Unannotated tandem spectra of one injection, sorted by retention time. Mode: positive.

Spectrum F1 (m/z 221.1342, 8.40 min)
105.069 28
117.070 11
121.029 37
133.064 10
134.084 10
134.955 26
146.094 12
147.064 12
149.023 100
191.087 10

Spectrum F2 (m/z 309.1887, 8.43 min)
100.110 34
129.103 15
134.955 19
136.974 100
145.098 12
152.946 17
154.941 26
154.986 12
254.247 21
254.276 13

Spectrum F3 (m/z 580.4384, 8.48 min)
102.066 75
117.090 15
124.080 80
133.086 100
144.077 19
146.093 27
155.099 14
166.089 18
177.112 43
188.103 16

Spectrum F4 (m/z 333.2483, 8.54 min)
114.091 4
150.130 4
220.167 14
239.027 11
276.710 8
317.074 100
318.078 17
319.074 4
326.243 16
327.246 5

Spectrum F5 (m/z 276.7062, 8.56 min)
105.070 8
165.939 10
192.094 21
195.948 8
197.129 10
203.086 18
205.102 24
218.192 6
220.089 100
235.114 13

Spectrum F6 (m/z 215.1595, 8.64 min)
95.083 100
98.059 30
113.057 27
115.054 93
116.056 24
120.987 28
137.132 29
178.080 25
202.082 19
203.087 20

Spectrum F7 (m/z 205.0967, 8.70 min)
127.054 41
128.060 16
155.060 52
165.070 19
178.078 24
189.070 47
190.077 56
202.078 73
203.085 100
205.100 79

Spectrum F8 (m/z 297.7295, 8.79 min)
100.111 33
165.068 11
190.079 15
191.085 100
192.090 23
218.072 11
220.088 11
236.082 12
279.101 11
283.089 11

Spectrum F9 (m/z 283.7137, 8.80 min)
178.076 15
191.085 66
192.093 100
202.077 15
203.087 27
204.090 11
205.099 16
220.088 65
221.092 13
235.114 13

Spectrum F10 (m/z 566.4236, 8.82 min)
102.067 81
117.090 13
124.080 87
133.085 100
144.076 21
146.094 34
155.099 17
166.090 15
168.107 11
177.113 38

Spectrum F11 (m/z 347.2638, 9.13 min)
107.048 100
108.050 10
119.049 7
147.043 21
185.165 7
233.131 9
297.141 9
306.149 22
315.151 7
319.655 10

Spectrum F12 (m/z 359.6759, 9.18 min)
95.084 7
112.075 4
129.102 12
130.086 100
131.089 9
147.112 36
148.115 4
294.280 14
329.678 6
357.311 19

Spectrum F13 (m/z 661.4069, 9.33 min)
102.066 88
117.090 28
124.080 67
133.086 100
144.076 38
146.093 39
155.099 20
166.090 23
177.113 53
188.103 20

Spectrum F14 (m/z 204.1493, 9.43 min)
95.045 8
103.053 14
155.060 17
189.069 20
190.078 14
191.085 9
200.062 12
201.068 11
201.950 8
202.078 100

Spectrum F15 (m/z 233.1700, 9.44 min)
115.054 17
134.039 5
190.075 6
191.086 12
192.092 9
202.078 100
203.085 55
204.092 18
205.101 6
231.080 21

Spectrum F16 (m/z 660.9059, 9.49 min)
99.079 21
102.066 51
117.090 22
124.080 55
133.085 100
146.093 33
155.098 22
177.112 58
221.139 20
356.218 17

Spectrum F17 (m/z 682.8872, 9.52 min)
99.079 20
102.066 50
117.090 31
124.080 46
133.085 100
146.094 31
155.099 22
168.107 21
177.112 57
221.138 23

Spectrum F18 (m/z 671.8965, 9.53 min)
102.066 44
117.090 26
124.080 51
133.085 100
146.093 33
177.112 61
220.088 55
221.139 27
442.156 46
442.659 34

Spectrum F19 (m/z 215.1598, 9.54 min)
165.070 10
189.070 14
190.077 11
191.086 100
192.093 25

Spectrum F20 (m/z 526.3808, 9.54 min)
102.066 13
120.079 17
124.081 18
126.090 21
133.085 20
189.122 34
220.089 21
235.114 9
245.128 100
310.277 12

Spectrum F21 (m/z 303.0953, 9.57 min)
191.083 36
192.091 52
193.096 61
204.088 28
205.096 14
206.102 27
220.088 46
221.092 100
222.095 30
236.116 32

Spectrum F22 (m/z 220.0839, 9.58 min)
115.053 3
165.070 10
189.070 13
190.077 12
191.085 100
192.092 33
193.096 4
220.088 2

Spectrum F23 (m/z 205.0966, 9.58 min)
127.053 34
128.061 24
155.060 48
165.070 15
178.078 21
189.070 32
190.077 49
202.078 92
203.085 100
205.100 69

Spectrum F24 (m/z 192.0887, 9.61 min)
115.054 8
152.061 5
164.060 3
165.070 46
166.074 9
176.062 3
188.061 3
189.070 97
190.077 55
192.092 100

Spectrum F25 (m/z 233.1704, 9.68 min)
113.963 19
115.053 26
116.970 23
142.040 19
191.086 53
192.093 29
202.078 100
203.085 54
204.092 24
220.088 48

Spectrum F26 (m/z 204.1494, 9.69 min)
127.054 58
128.061 51
155.059 58
165.068 25
178.076 29
189.071 46
190.078 41
191.085 44
192.094 32
202.078 100

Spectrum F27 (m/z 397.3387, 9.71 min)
110.070 100
114.090 15
126.091 30
129.103 14
130.085 14
156.077 78
189.123 27
204.092 16
220.089 37
287.158 14

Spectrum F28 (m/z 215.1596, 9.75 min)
98.059 12
107.085 9
134.954 10
142.041 13
144.057 12
165.069 13
189.070 14
190.077 31
191.086 100
192.094 60

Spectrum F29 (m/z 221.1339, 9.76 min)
115.053 9
146.061 5
165.070 17
189.069 10
190.079 14
191.085 100
192.093 46
193.091 7
202.074 7
207.032 6

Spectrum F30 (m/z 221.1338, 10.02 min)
110.026 8
131.033 11
133.955 9
134.955 31
149.042 9
165.069 14
189.070 19
190.074 9
191.086 100
192.094 43

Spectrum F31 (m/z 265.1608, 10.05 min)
98.983 100
115.054 48
126.090 59
166.080 31
191.086 73
192.089 48
193.098 31
202.076 36
203.084 31
219.081 33

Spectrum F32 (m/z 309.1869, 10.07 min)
133.018 34
136.974 100
142.936 42
240.159 23
255.136 23
256.184 22
261.189 22
280.154 20
287.694 43
289.182 26

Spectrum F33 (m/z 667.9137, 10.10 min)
102.066 52
117.090 34
124.080 50
133.085 100
146.093 34
155.099 23
177.112 57
221.139 22
253.154 27
370.234 44

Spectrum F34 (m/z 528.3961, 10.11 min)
102.067 21
117.091 8
124.080 17
126.091 47
133.084 31
146.095 9
177.113 10
189.124 100
190.126 8
312.291 16

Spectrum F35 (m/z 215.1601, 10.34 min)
98.059 56
106.023 23
115.055 44
115.090 24
122.026 22
135.890 24
146.060 32
191.085 100
192.091 73
211.142 35

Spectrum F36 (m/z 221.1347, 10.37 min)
115.054 16
118.923 16
134.940 16
134.954 31
142.040 18
146.061 23
190.077 22
191.085 100
192.096 49
193.093 22

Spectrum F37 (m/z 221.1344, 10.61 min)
101.059 19
128.063 15
130.078 13
134.956 41
146.060 45
153.039 14
165.069 18
191.086 100
192.087 22
197.998 12

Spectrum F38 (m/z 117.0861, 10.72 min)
105.008 100

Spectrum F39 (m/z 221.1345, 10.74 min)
97.990 25
120.078 23
121.027 26
134.957 55
146.060 37
162.945 24
191.086 100
192.093 52
204.097 36
209.012 29

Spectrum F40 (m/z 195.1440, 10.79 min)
98.060 36
107.049 100
116.008 29
120.077 24
124.111 28
135.044 53
154.074 57
169.134 48
189.072 26
191.083 52

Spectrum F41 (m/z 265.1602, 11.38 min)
97.996 65
105.001 67
112.021 95
115.054 70
123.115 100
136.079 67
146.954 63
147.079 77
150.145 67
162.103 67

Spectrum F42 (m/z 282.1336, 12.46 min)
200.084 44
206.084 34
207.091 55
208.097 21
214.099 40
215.106 54
220.092 21
222.116 100
223.121 21
252.126 56

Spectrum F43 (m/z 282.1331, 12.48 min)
200.084 13
207.093 28
214.101 28
215.106 33
222.116 77
223.120 16
229.123 23
231.121 23
243.120 16
252.126 100

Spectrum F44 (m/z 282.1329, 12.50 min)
215.107 7
222.115 29
223.122 7
229.124 15
231.121 11
241.123 15
243.120 15
252.126 100
253.129 7
264.127 5

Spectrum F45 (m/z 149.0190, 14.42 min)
96.995 20
103.053 23
105.954 14
106.062 14
108.074 16
120.081 23
121.028 100
121.966 14
122.030 24
149.023 46

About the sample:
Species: Photorhabdus or Xenorhabdus
Acquired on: impact
Preparation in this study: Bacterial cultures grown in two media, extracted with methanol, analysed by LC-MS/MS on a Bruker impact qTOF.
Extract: methanol
Material: bacterial culture extract
Method: Bruker impact qTOF LC-MS/MS
Title: PhotoXeno Thai screen
